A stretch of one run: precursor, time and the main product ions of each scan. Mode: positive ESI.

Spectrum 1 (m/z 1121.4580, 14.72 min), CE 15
192.869 (81), 874.792 (42), 914.812 (70), 926.424 (43), 1005.050 (100), 1009.461 (65), 1043.953 (48), 1057.499 (59), 1062.116 (40), 1064.741 (70), 1108.874 (40), 1110.313 (60), 1111.987 (41), 1115.440 (44), 1116.352 (51), 1116.437 (61), 1117.520 (43), 1119.585 (44)

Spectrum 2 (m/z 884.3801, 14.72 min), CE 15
316.194 (36), 567.426 (26), 679.686 (31), 689.149 (36), 724.028 (34), 734.345 (31), 735.322 (32), 750.601 (62), 755.991 (39), 758.967 (38), 789.965 (100), 791.191 (29), 792.244 (35), 835.232 (30), 836.445 (28), 840.954 (53), 857.958 (31), 879.939 (40)

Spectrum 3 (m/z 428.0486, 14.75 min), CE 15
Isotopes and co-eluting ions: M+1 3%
105.091 (5), 119.055 (9), 123.005 (4), 128.037 (4), 135.010 (4), 136.083 (100), 136.116 (5), 137.079 (5), 137.116 (7), 139.131 (6), 196.078 (7), 226.146 (5)

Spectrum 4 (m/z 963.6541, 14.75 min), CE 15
54.950 (47), 90.102 (44), 119.100 (52), 124.045 (54), 202.255 (47), 252.917 (41), 583.473 (49), 847.759 (100), 875.625 (57), 898.369 (52), 919.731 (46), 928.909 (47), 931.339 (47), 932.537 (60), 934.510 (48), 939.795 (83), 956.392 (42), 960.768 (69)

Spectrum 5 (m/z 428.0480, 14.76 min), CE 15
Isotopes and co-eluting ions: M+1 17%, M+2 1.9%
84.101 (10), 114.059 (16), 118.848 (9), 136.084 (100), 152.008 (6), 158.000 (7), 162.096 (8), 171.136 (7), 205.144 (8), 227.117 (7), 249.066 (6), 261.755 (7), 269.068 (7), 278.931 (37), 298.689 (10), 325.265 (10), 372.724 (23), 377.930 (11)

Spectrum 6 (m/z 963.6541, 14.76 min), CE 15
240.755 (100), 410.284 (25), 634.151 (77), 666.490 (36), 717.885 (29), 801.838 (25), 863.138 (35), 887.098 (41), 906.610 (31), 908.236 (53), 916.329 (31), 923.978 (42), 939.501 (28), 947.031 (30), 947.059 (36), 949.373 (28), 954.378 (85), 960.826 (31)

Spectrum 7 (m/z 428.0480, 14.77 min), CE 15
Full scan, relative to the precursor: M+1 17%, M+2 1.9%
93.935 (12), 99.075 (7), 114.067 (6), 119.053 (5), 136.084 (100), 137.055 (2), 137.079 (7), 137.086 (5), 145.089 (11), 191.125 (3), 246.124 (5), 289.194 (5), 310.211 (6), 312.073 (4), 335.797 (5), 381.205 (11), 404.031 (22), 411.192 (8)

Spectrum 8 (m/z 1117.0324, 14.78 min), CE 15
909.559 (71), 951.837 (46), 970.697 (78), 973.048 (51), 993.601 (60), 1036.286 (84), 1041.266 (67), 1045.134 (56), 1048.009 (100), 1077.924 (51), 1078.436 (57), 1082.380 (46), 1097.763 (53), 1104.113 (44), 1110.182 (51), 1113.911 (58), 1115.447 (98), 1117.025 (49)

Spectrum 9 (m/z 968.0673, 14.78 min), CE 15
523.066 (24), 528.575 (27), 681.631 (32), 740.838 (26), 746.701 (39), 757.934 (38), 822.065 (26), 863.305 (38), 885.186 (43), 916.106 (37), 929.273 (37), 940.039 (34), 953.734 (29), 957.774 (44), 957.994 (25), 961.113 (25), 962.756 (100), 964.864 (48)

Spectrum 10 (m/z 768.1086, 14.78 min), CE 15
88.041 (4), 132.069 (5), 136.082 (18), 137.088 (4), 142.107 (6), 157.895 (7), 159.078 (5), 184.116 (6), 243.134 (7), 261.146 (100), 262.149 (9), 263.145 (8), 428.046 (14), 428.054 (9), 652.691 (9), 726.674 (5), 738.576 (6), 768.109 (21)

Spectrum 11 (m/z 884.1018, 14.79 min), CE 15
84.102 (46), 478.976 (67), 606.362 (46), 639.928 (44), 666.287 (44), 730.395 (52), 742.666 (57), 775.898 (58), 799.137 (49), 800.879 (51), 820.900 (47), 842.888 (100), 844.343 (50), 848.657 (49), 855.349 (91), 874.942 (50), 875.545 (55), 876.996 (47)

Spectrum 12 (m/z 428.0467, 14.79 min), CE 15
97.050 (2), 119.054 (4), 128.005 (2), 135.956 (4), 136.083 (100), 137.079 (4), 205.229 (6), 207.112 (8), 211.007 (3), 214.090 (3), 256.127 (6), 268.721 (12), 329.177 (5), 412.220 (4)

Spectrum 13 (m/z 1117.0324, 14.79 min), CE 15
714.877 (38), 937.919 (26), 964.953 (29), 1027.918 (62), 1033.508 (24), 1056.977 (35), 1070.024 (28), 1071.051 (27), 1079.595 (100), 1083.283 (72), 1085.203 (26), 1091.983 (43), 1100.810 (33), 1102.229 (49), 1103.032 (37), 1103.278 (27), 1106.282 (24), 1106.596 (81)

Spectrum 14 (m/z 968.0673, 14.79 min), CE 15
721.675 (56), 775.687 (100), 811.802 (87), 812.575 (100), 812.852 (46), 843.430 (44), 845.865 (52), 860.068 (64), 872.413 (46), 875.077 (48), 876.105 (51), 898.431 (71), 918.544 (99), 928.101 (57), 947.887 (64), 954.660 (44), 959.483 (72), 966.407 (90)

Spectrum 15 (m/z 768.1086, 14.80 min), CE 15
136.084 (6), 159.081 (7), 243.138 (7), 261.146 (100), 262.149 (7), 263.139 (4), 330.076 (4), 410.042 (7), 428.050 (16), 508.009 (5), 647.003 (4), 652.699 (3), 668.094 (3), 692.403 (3), 714.387 (3), 736.706 (3), 748.393 (3), 768.107 (15)

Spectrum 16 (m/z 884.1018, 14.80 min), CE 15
574.211 (51), 575.346 (49), 622.897 (60), 649.677 (53), 696.166 (72), 696.597 (60), 742.653 (100), 744.333 (53), 745.681 (50), 746.245 (54), 752.682 (53), 761.245 (66), 775.015 (50), 790.863 (49), 791.420 (57), 792.872 (63), 854.796 (56), 878.947 (74)

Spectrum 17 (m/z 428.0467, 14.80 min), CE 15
92.044 (5), 94.063 (4), 131.106 (4), 136.083 (100), 179.097 (4), 181.106 (7), 181.193 (3), 224.185 (7), 243.092 (6), 312.068 (3), 317.754 (12), 363.104 (3)

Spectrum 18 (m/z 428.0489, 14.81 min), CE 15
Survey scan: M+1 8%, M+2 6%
136.083 (100), 137.086 (7), 144.098 (8), 180.847 (11), 186.099 (12), 187.064 (7), 237.992 (5), 297.135 (19), 302.304 (19), 325.319 (8), 329.808 (11), 354.860 (29), 355.163 (10), 367.123 (5), 379.345 (10), 384.762 (8), 414.408 (15), 425.955 (11)

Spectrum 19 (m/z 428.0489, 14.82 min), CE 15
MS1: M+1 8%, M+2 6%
69.054 (5), 79.075 (6), 135.077 (5), 136.083 (100), 137.084 (6), 148.142 (6), 219.156 (5), 265.160 (8), 267.817 (14), 303.224 (7), 312.066 (18), 340.135 (5), 352.958 (8), 385.264 (5), 400.172 (31), 401.172 (6), 406.805 (11), 428.052 (5)

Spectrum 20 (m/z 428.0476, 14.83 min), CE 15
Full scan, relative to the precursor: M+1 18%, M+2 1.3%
60.067 (6), 136.082 (100), 189.771 (21), 190.131 (18), 239.923 (6), 248.998 (6), 260.096 (35), 268.287 (9), 271.195 (8), 271.988 (11), 283.208 (19), 296.156 (11), 309.239 (8), 319.894 (7), 346.369 (26), 354.971 (17), 381.782 (23), 395.695 (12)

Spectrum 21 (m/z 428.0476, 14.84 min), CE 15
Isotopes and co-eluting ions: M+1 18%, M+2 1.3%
92.044 (12), 92.048 (2), 94.062 (19), 119.057 (7), 125.113 (12), 136.082 (100), 166.000 (29), 193.095 (13), 214.089 (18), 238.205 (16), 260.181 (9), 266.146 (9), 292.145 (11), 329.229 (17), 330.082 (18), 366.957 (42), 423.368 (9), 425.333 (12)

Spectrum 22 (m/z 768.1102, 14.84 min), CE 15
64.024 (12), 84.015 (9), 103.042 (12), 133.161 (12), 136.084 (20), 153.064 (10), 261.146 (100), 263.141 (10), 280.289 (15), 314.178 (11), 349.842 (12), 428.051 (16), 435.933 (10), 674.825 (10), 685.290 (12), 748.710 (11), 762.047 (16), 768.114 (12)

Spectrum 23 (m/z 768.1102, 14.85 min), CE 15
136.082 (15), 159.079 (5), 256.722 (10), 261.146 (100), 262.149 (18), 263.142 (6), 290.899 (4), 293.756 (4), 307.889 (4), 330.078 (4), 428.044 (8), 428.054 (7), 497.556 (5), 735.945 (5), 736.870 (5), 755.268 (7), 761.917 (7), 768.112 (18)

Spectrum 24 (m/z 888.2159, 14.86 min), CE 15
247.225 (34), 331.199 (27), 541.458 (24), 580.293 (21), 598.630 (20), 714.008 (20), 726.137 (22), 728.768 (100), 744.332 (23), 823.243 (21), 844.014 (30), 850.330 (29), 854.318 (30), 859.689 (25), 864.089 (27), 875.092 (48), 879.832 (60), 881.006 (29)

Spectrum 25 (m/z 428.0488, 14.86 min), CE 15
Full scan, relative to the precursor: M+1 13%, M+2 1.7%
92.043 (9), 104.041 (3), 112.069 (3), 136.082 (100), 137.086 (3), 152.075 (3), 159.006 (5), 177.014 (8), 178.821 (14), 201.210 (5), 215.146 (6), 237.868 (7), 267.182 (3), 286.167 (4), 287.258 (24), 297.749 (25), 314.883 (5), 413.905 (3)

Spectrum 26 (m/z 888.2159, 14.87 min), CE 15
354.393 (57), 555.086 (59), 641.855 (57), 655.891 (78), 672.625 (98), 703.079 (77), 725.139 (92), 752.676 (61), 756.042 (100), 803.371 (70), 803.418 (77), 827.029 (62), 837.531 (60), 860.326 (81), 860.825 (99), 867.750 (60), 874.240 (85), 885.354 (88)

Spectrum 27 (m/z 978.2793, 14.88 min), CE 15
194.074 (100), 459.084 (81), 711.254 (27), 785.069 (29), 797.011 (31), 799.939 (33), 806.165 (33), 811.420 (38), 856.756 (33), 867.925 (36), 873.677 (72), 880.810 (40), 895.096 (27), 917.989 (32), 930.065 (41), 938.910 (35), 951.500 (32), 952.427 (58)

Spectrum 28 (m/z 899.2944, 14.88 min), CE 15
84.100 (44), 223.098 (62), 228.119 (43), 289.213 (78), 366.194 (55), 562.223 (58), 570.313 (43), 751.038 (43), 760.467 (72), 808.175 (98), 808.644 (65), 838.234 (93), 855.432 (52), 858.458 (45), 861.030 (95), 866.467 (49), 887.198 (100), 897.415 (43)

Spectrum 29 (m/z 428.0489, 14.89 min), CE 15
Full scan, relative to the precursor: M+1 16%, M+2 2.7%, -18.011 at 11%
93.088 (9), 136.081 (100), 137.089 (16), 151.095 (7), 212.182 (5), 222.122 (11), 262.148 (25), 313.133 (10), 340.840 (7), 349.784 (28), 372.232 (10), 411.147 (5), 411.871 (62)

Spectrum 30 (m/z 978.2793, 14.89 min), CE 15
84.065 (40), 136.087 (34), 136.096 (46), 455.252 (52), 714.808 (52), 739.508 (35), 756.941 (53), 771.003 (52), 788.868 (38), 805.569 (70), 815.608 (57), 841.952 (42), 866.937 (56), 913.443 (54), 953.689 (100), 969.008 (43), 974.637 (100), 976.355 (91)

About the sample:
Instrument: Waters SYNAPT G2-S
